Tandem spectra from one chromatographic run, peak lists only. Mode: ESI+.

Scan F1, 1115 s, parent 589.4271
589.431 100
587.563 16
587.410 15
266.168 15
579.420 10
236.922 8
385.275 8
395.261 8
529.415 8
173.081 7
209.230 7
542.951 7
587.507 7
313.699 7

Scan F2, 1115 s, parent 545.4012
545.400 100
226.942 8
543.385 6
543.336 6
250.014 5
456.240 5
406.940 5
492.556 5
207.128 4
476.235 4
453.264 4
208.114 4
203.137 4
244.879 4

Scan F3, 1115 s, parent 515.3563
515.356 100
513.378 10
107.967 9
224.093 9
449.413 9
383.218 8
97.934 8
219.139 8
174.933 8
336.286 8
277.827 7
497.383 7
217.110 7
236.166 7

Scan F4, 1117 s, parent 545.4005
545.402 100
472.330 4
179.226 4
511.814 4
464.984 3
488.342 3
510.847 3
238.905 3
511.292 3
163.909 3
306.884 3
404.295 3
405.861 3
503.683 3

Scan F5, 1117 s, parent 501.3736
501.372 100
226.951 41
499.353 11
158.960 10
438.705 7
437.233 6
445.014 6
94.986 6
253.133 6
140.994 6
435.016 5
458.943 5
254.042 5
425.335 5

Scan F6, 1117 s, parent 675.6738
338.341 100
339.345 29
139.150 11
321.316 11
265.960 9
404.915 9
117.980 9
97.065 8
322.315 8
228.223 8
184.895 8
226.213 7
337.353 7
221.230 7

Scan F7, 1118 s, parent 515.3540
515.356 100
455.331 16
513.265 13
175.961 11
147.068 10
155.015 10
429.281 9
471.850 9
233.801 9
381.311 9
230.194 9
374.352 9
495.387 9
513.527 9

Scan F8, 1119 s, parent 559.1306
559.129 100
555.845 4
228.966 3
175.837 3
329.246 3
547.541 3
422.897 3
556.350 3
460.463 3
501.359 3
316.197 3
458.990 3
542.404 3
516.105 3

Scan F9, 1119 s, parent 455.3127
455.315 100
360.321 13
424.158 10
453.347 10
122.059 9
397.360 8
415.959 8
452.312 8
193.840 8
379.305 8
188.862 7
252.234 7
390.272 7
252.889 7

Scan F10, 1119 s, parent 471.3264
471.329 100
469.381 15
451.275 13
389.839 12
468.811 12
445.145 12
370.189 10
469.238 10
139.104 10
459.989 10
469.182 10
153.991 10
344.131 10
219.746 9

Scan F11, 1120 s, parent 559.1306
559.133 100
557.423 2
282.351 2
556.907 2
226.961 2
556.334 2
523.070 1
303.338 1
213.039 1
227.043 1
262.171 1
382.001 1
245.297 1
421.233 1

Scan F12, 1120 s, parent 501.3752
501.376 100
226.951 41
158.961 18
227.951 14
499.361 12
297.000 11
298.041 10
362.923 10
499.373 9
481.257 9
227.271 8
249.011 8
468.420 8
213.010 8

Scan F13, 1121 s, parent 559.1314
559.132 100
555.851 2
513.360 1
526.316 1
539.671 1
523.410 1
355.172 1
473.350 1
221.114 1
404.402 1
173.082 1
551.858 1
259.037 1
474.061 1

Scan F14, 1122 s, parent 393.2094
393.207 100
72.056 5
205.978 4
120.977 3
391.251 3
273.998 3
228.936 3
265.959 3
391.097 3
338.094 3
349.174 3
183.083 3
325.906 3
81.932 3

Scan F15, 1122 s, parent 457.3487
457.348 100
455.309 52
360.328 12
393.212 8
360.031 7
360.239 6
285.109 6
420.215 6
372.974 6
275.883 5
454.281 5
454.875 5
323.056 5
167.083 5

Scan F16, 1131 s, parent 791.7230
791.724 100
226.946 15
789.557 13
519.304 10
789.518 10
788.559 9
119.080 9
303.965 9
350.995 9
430.915 9
228.133 9
387.046 8
379.282 8
566.881 8

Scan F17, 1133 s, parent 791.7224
791.721 100
362.927 15
519.289 14
310.265 14
520.303 13
789.499 13
723.474 11
173.085 11
540.320 11
123.106 11
494.223 10
651.951 10
191.098 10
208.143 9

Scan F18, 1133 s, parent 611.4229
611.421 100
226.943 20
287.194 16
333.947 16
609.511 16
349.015 16
468.247 15
222.092 14
207.928 14
364.703 14
578.348 14
268.962 13
243.941 13
401.004 13

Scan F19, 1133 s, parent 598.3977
598.395 100
226.950 26
430.911 17
291.238 13
314.257 12
512.400 12
173.076 11
405.148 11
588.733 11
214.165 10
272.196 10
362.916 10
247.155 10
464.924 10

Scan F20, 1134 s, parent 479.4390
479.439 100
461.429 38
321.329 17
462.429 15
477.424 12
423.374 11
225.143 10
322.322 10
355.269 10
463.435 7
462.512 7
421.359 6
333.948 6
351.411 6

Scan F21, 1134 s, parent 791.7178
791.723 100
226.953 33
477.206 17
519.289 12
243.946 11
787.531 11
190.054 10
363.277 10
428.285 10
660.984 10
306.885 9
362.928 9
370.236 9
501.147 9

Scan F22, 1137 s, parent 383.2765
383.278 100
381.227 7
381.265 7
196.082 6
313.048 6
178.970 5
217.108 5
326.152 5
353.259 5

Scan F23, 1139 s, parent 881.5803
217.103 100
881.576 79
226.945 21
218.105 17
737.025 16
158.962 15
137.875 13
417.408 13
210.030 12
261.126 12
267.061 11
283.263 11
294.921 11
367.055 11

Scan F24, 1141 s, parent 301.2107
301.211 100
297.369 6
73.885 5
119.913 5
100.138 5
262.995 5
230.012 5
103.071 4
238.225 4
82.875 4
218.252 4
232.982 4
240.241 4
161.163 4

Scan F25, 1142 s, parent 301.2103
301.210 100
283.167 4
135.088 4
184.148 4
191.885 3
223.252 3
98.056 3
217.110 3
240.241 3
157.942 3
230.145 3
232.980 3
214.863 3
221.804 3

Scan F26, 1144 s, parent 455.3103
455.312 100
453.256 13
245.739 10
452.406 9
452.310 9
452.777 9
257.205 8
354.738 8
232.121 8
262.144 8
405.332 8
453.296 8
438.409 8
228.948 7

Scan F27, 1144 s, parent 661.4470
661.449 100
173.087 17
253.231 15
659.595 13
589.546 13
658.568 12
371.166 11
659.003 11
456.855 11
571.457 11
123.092 11
184.979 10
258.960 10
551.321 10

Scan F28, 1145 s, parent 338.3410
338.341 100
322.318 20
321.314 18
303.308 15
254.246 12
201.951 10
239.173 10
296.308 9
226.953 9
198.787 9
125.099 9
236.849 9
111.113 8
240.237 8

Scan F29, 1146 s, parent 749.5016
749.505 100
437.181 11
226.949 11
337.152 8
746.687 8
566.891 8
570.858 8
212.061 8
243.933 8
293.229 7
395.321 7
439.148 7
582.895 7
747.878 7

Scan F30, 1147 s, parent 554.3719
554.372 100
158.962 13
455.280 11
543.378 10
552.500 10
544.454 9
484.392 9
274.117 9
125.998 8
173.083 8
352.903 8
253.291 7
438.418 7
297.199 7

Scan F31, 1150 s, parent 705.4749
705.481 100
226.950 37
430.913 28
362.927 23
701.929 10
573.176 9
158.963 8
687.635 8
703.575 8
70.097 7
702.934 7
332.172 7
637.510 7
686.652 7

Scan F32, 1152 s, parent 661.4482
661.451 100
226.950 25
624.868 13
657.899 13
659.513 12
657.620 12
427.313 12
642.589 11
147.001 10
495.244 10
640.628 10
265.971 10
123.893 10
325.265 10

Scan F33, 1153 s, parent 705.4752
705.478 100
430.914 29
226.952 25
158.960 13
295.267 10
703.664 10
176.979 9
163.003 9
217.169 8
452.802 8
554.883 8
296.102 8
298.267 8
497.870 8

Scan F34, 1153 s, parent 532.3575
532.358 100
529.371 63
530.374 38
226.947 26
463.190 21
511.030 14
512.444 13
530.528 12
529.264 12
182.951 11
461.381 11
326.910 11
522.859 11
523.428 11

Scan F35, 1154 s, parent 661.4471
661.445 100
659.586 8
256.025 7
515.919 6
606.014 6
226.940 6
408.273 6
158.962 6
173.072 6
175.947 6
401.940 6
510.854 6
556.318 6
184.881 5

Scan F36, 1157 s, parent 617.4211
617.424 100
512.392 9
217.108 7
601.518 7
572.418 7
456.350 7
601.208 6
484.387 6
173.082 6
347.291 6
596.528 6
615.217 6
242.174 6
438.396 6

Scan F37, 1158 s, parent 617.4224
617.418 100
173.076 14
615.451 11
614.482 9
158.975 7
344.270 7
613.391 7
516.416 6
129.987 6
517.479 6
191.026 6
552.231 6
226.964 6
611.425 6

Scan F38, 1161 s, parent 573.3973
573.393 100
226.948 11
265.960 10
569.898 10
570.322 9
420.776 8
369.203 8
503.157 8
123.083 7
232.991 7
437.865 7
571.248 7
372.163 7
569.858 7

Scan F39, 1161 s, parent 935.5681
935.564 100
226.955 38
658.340 13
349.990 11
799.535 11
364.970 10
446.886 10
315.229 10
520.283 10
657.328 10
256.967 9
502.167 9
261.183 9
367.099 9

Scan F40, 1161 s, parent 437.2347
437.233 100
357.351 22
371.152 15
232.985 11
319.348 10
139.144 10
99.057 10
407.271 10
430.252 10
300.959 9
346.855 9
358.351 9
108.080 9
286.181 9

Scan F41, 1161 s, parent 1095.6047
1095.601 100
226.946 20
265.967 19
605.900 16
817.378 12
214.947 12
793.771 11
850.580 11
373.245 10
854.445 10
362.922 9
430.917 9
447.871 9
169.113 9

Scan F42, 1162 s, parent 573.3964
573.396 100
265.960 10
186.995 10
571.486 9
311.197 8
135.004 7
570.856 7
445.223 7
229.143 7
506.236 6
417.286 6
277.210 6
300.981 6
441.255 6

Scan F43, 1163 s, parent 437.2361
437.236 100
358.356 27
371.164 22
357.352 21
339.346 13
301.201 13
430.832 12
319.303 12
301.287 11
396.880 9
378.340 9
300.978 9
302.301 9
421.354 9

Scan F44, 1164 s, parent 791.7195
791.720 100
362.918 10
226.947 9
599.242 8
309.269 7
307.905 7
119.089 7
217.102 7
789.876 7
590.921 7
140.959 7
173.078 7
357.083 7
428.286 7

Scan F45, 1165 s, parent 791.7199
791.718 100
787.706 7
430.915 7
158.965 7
362.925 6
765.542 6
741.298 6
455.296 6
510.021 5
656.386 5
761.484 5
537.240 5
714.483 5
385.269 5

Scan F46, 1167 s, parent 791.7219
791.724 100
226.952 17
301.207 15
306.268 15
381.292 9
789.535 9
777.677 7
113.119 7
769.854 7
362.936 7
363.921 7
451.212 6
721.495 6
437.198 6

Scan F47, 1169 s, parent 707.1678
707.167 100
705.476 15
226.951 10
160.868 8
666.916 8
705.660 7
301.212 7
255.106 7
216.917 7
566.892 6
260.983 6
659.050 6
704.516 6
509.404 6

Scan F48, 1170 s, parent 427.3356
427.341 100
226.950 65
425.301 14
121.102 11
311.292 10
387.243 9
291.970 9
386.233 8
424.265 8
425.357 8
281.215 7
385.237 7
357.156 7
285.914 7

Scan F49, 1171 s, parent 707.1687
707.168 100
705.479 8
430.918 6
158.964 6
226.952 6
687.655 6
539.062 5
705.655 4
568.905 4
705.126 4
265.949 4
503.876 4
484.949 4
217.102 4

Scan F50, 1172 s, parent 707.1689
707.175 100
430.909 13
226.950 9
705.132 8
705.475 7
300.960 6
704.113 6
705.198 5
362.932 4
302.138 4
413.988 4
431.922 4
623.231 3
234.083 3

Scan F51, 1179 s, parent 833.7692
226.949 100
833.769 45
173.075 37
566.884 22
420.365 21
777.715 20
567.890 19
461.415 15
158.966 15
498.901 14
430.909 13
189.137 13
516.492 13
294.943 12

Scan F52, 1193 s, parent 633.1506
633.147 100
362.924 61
430.912 60
226.950 58
158.962 52
631.432 30
498.900 21
431.923 14
500.919 9
197.998 7
420.230 7
251.178 6
351.956 6
596.418 6

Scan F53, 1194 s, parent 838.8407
226.949 100
158.963 34
702.861 31
566.889 30
173.075 23
362.925 18
430.914 17
294.932 12
227.949 12
835.781 11
498.900 9
306.955 8
836.771 7
159.975 7

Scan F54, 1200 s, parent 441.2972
441.295 100
438.249 18
226.949 17
371.163 12
438.299 11
201.062 7
408.275 7
430.892 7
381.303 6
439.266 6
173.076 6
312.275 6
402.433 6
277.726 6

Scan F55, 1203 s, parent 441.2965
441.302 100
158.962 13
226.950 12
372.158 9
422.374 8
374.232 8
306.889 8
373.114 7
438.241 7
404.967 6
329.015 6
349.970 6
371.201 6
238.905 6

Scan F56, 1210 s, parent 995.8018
509.394 100
510.406 28
684.811 15
226.952 14
449.373 14
360.911 12
259.229 10
535.034 10
329.245 9
116.961 9
308.905 9
236.900 9
409.380 9
622.812 9

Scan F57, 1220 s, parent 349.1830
349.183 100
262.073 9
116.087 9
309.116 9
273.867 8
325.401 8
217.856 8
316.898 8
341.026 7
177.899 7
285.806 7
302.845 7
148.977 7
179.871 7

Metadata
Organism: Peltigera hymenina (lichen)
Mass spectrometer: maXis
Extract: 50:50 acetonitrile/water
Method: UHPLC C18, Maxis Q-TOF, positive ESI
Material: lichen surface scrape
Project: Peltigera sp Lichen Average Surface Scrape
